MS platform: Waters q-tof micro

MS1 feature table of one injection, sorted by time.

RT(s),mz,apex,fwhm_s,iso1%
293,819.638,1.5e3,2,-
293,850.630,9.0e3,3,62
293,848.617,4.1e3,3,56
293,888.647,7.5e3,4,56
293,825.554,3.6e3,3,-
293,767.553,3.2e3,1,-
293,822.576,1.9e3,2,-
293,740.519,3.7e3,2,-
293,841.573,2.9e3,2,71
293,785.572,1.7e3,2,-
294,799.617,2.0e3,2,-
294,626.517,2.3e3,2,-
294,846.638,3.4e3,2,64
294,786.512,3.2e3,3,-
294,816.556,1.2e4,3,44
294,773.590,6.2e3,4,-
294,806.573,2.0e3,2,48
295,818.625,1.8e3,2,-
295,810.601,7.1e3,5,-
295,551.504,4.5e3,3,34
296,792.551,7.0e3,4,21
296,769.001,5.3e3,2,-
296,806.509,3.9e3,4,-
296,812.522,2.0e3,4,-
297,783.641,1.4e3,3,-
297,606.561,1.6e3,1,-
297,654.559,1.7e3,1,-
297,688.527,7.8e3,3,38
297,759.636,2.4e3,3,-
297,846.625,1.5e3,1,-
298,818.602,6.9e3,3,-
298,714.541,2.8e3,8,45
298,658.539,2.6e3,2,-
298,756.493,2.1e3,3,60
298,802.579,5.2e3,2,54
298,728.562,4.9e3,3,35
298,788.525,3.0e3,4,-
298,819.609,3.8e3,3,-
298,710.592,2.3e3,3,-
298,762.514,2.3e3,4,75
299,657.582,5.9e3,3,-
299,811.601,2.5e3,5,-
299,917.611,2.2e3,3,62
299,313.273,1.7e3,4,-
299,658.577,3.3e3,2,-
299,684.555,3.1e3,3,45
299,782.504,3.0e3,3,59
299,802.563,2.5e3,1,-
299,728.601,2.4e3,2,54
299,764.549,4.3e3,2,-
299,793.566,3.8e3,1,-
299,508.283,2.1e3,2,-
299,665.466,1.8e3,2,-
299,789.542,1.7e3,8,-
299,659.540,1.4e3,3,57
299,840.568,4.4e3,10,56
299,537.536,4.0e3,2,33
299,858.596,3.7e3,2,59
299,635.542,3.7e3,2,49
299,838.545,2.1e3,5,-
299,817.572,1.9e3,3,-
299,813.537,1.7e3,3,-
299,756.587,1.6e3,1,-
299,934.641,1.4e3,3,-
300,798.542,1.2e4,2,52
300,809.586,5.7e3,4,-
300,784.623,5.1e3,4,-
300,757.616,3.2e3,2,-
300,783.608,1.8e3,1,-
300,792.565,1.2e4,7,-
300,809.653,7.5e3,6,58
300,793.579,5.4e3,3,-
300,738.547,2.4e3,2,46
300,392.292,2.3e3,3,-
300,579.531,2.3e3,3,-
300,808.586,1.2e4,6,-
300,816.576,5.1e3,7,-
300,814.545,2.5e3,1,44
300,490.499,2.5e3,1,-
300,806.572,4.0e3,3,65
300,800.541,3.9e3,3,-
300,637.558,3.7e3,3,33
300,801.555,3.1e3,2,-
300,829.682,1.5e3,3,-
301,613.552,2.0e3,2,-
301,563.524,2.0e3,2,-
301,390.276,1.7e3,3,-
301,364.261,1.0e4,3,24
301,512.314,9.6e3,3,37
301,816.621,6.0e3,2,-
301,389.305,5.7e3,3,26
302,562.517,4.9e3,3,-
302,851.632,3.3e3,5,-
302,850.569,3.0e3,5,55
302,630.553,2.0e3,6,-
302,870.670,1.5e3,3,68
302,522.526,2.9e3,2,43
302,764.549,2.3e3,1,-
303,804.625,1.9e3,1,-
303,810.671,2.9e3,2,-
303,804.585,2.1e3,2,-
303,758.544,1.5e3,1,-
303,811.670,4.2e3,2,-
303,788.537,2.6e3,4,-
303,842.629,2.1e3,2,-
303,799.598,1.6e3,3,-
304,860.615,8.9e3,3,-
304,866.652,3.5e3,5,31
304,763.599,2.0e3,3,-
304,876.589,1.7e3,3,-
304,798.597,7.2e3,3,-
304,758.599,3.9e3,3,-
304,714.551,2.0e3,1,41
304,757.558,7.9e3,3,-
304,861.616,4.9e3,4,42
304,846.601,3.4e3,3,69
304,813.541,2.3e3,3,-
304,759.577,1.8e3,2,-
304,832.653,1.9e3,4,57
304,864.558,1.7e3,3,81
305,793.563,3.0e3,4,-
305,841.575,2.3e3,2,-
305,842.572,2.2e3,2,-
305,836.542,2.1e3,4,-
305,848.652,7.2e3,3,49
305,804.583,2.1e3,2,53
305,804.657,1.9e3,3,-
305,789.632,1.5e3,2,-
306,810.629,4.8e3,2,-
306,836.562,4.2e3,2,56
306,825.642,4.1e3,3,-
306,706.538,2.5e3,3,52
306,1155.883,1.7e3,2,70
306,763.611,1.5e3,2,-
306,1142.885,1.5e3,1,-
306,888.649,7.9e3,3,66
306,1141.887,2.4e3,3,103
306,844.616,3.7e3,3,82
306,765.567,2.2e3,3,-
306,747.536,1.7e3,4,-
306,747.409,1.7e3,4,76
306,750.616,1.0e4,4,-
306,836.574,6.0e3,1,-
306,810.638,5.4e3,4,-
306,747.114,3.2e3,4,-
306,764.552,2.8e3,3,-
306,747.262,2.6e3,4,74
306,1129.879,1.4e3,3,-
306,818.601,7.0e3,4,53
306,747.672,3.4e3,2,-
307,1128.396,2.2e3,1,-
307,747.906,1.5e3,4,-
307,1153.904,1.5e3,1,-
307,1128.882,4.0e3,3,-
307,777.562,3.1e3,2,-
307,516.515,6.1e3,2,36
307,1126.048,2.7e3,2,100
307,819.610,2.9e3,2,-
307,1115.873,2.4e3,2,88
307,757.570,1.8e3,1,-
307,574.518,1.1e4,4,44
307,828.634,3.1e3,4,-
307,721.088,2.0e3,2,-
307,764.547,2.0e3,3,-
307,721.233,1.5e3,2,101
307,613.549,1.5e3,2,-
308,811.643,3.2e3,3,-
308,655.561,1.4e3,3,-
308,653.550,3.6e3,3,40
308,1128.383,2.7e3,2,94
308,550.630,8.6e3,2,42
308,816.557,7.6e3,4,53
308,719.537,2.7e3,4,-
308,719.560,5.2e3,3,-
308,810.568,3.2e3,4,-
308,721.516,1.9e3,2,-
308,1141.385,1.8e3,4,-
309,862.629,6.3e3,4,49
309,747.760,1.6e3,2,-
309,848.624,2.0e3,2,-
309,785.567,6.1e3,3,-
309,812.540,1.9e3,3,-
309,914.669,1.8e3,3,-
309,811.571,1.8e3,3,-
309,824.624,2.6e3,1,-
309,886.627,2.3e3,5,39
309,834.569,1.5e3,1,-
309,629.552,1.0e4,3,50
309,811.671,2.4e3,2,-
309,510.297,1.8e3,3,-
310,800.550,9.5e3,3,-
310,808.590,7.0e3,3,-
310,776.610,5.8e3,4,-
310,637.555,3.6e3,3,-
310,876.594,3.4e3,2,55
310,660.556,5.5e3,3,56
310,634.541,3.4e3,3,52
310,801.556,4.6e3,3,56
310,605.550,2.2e3,8,-
310,643.530,1.6e3,3,51
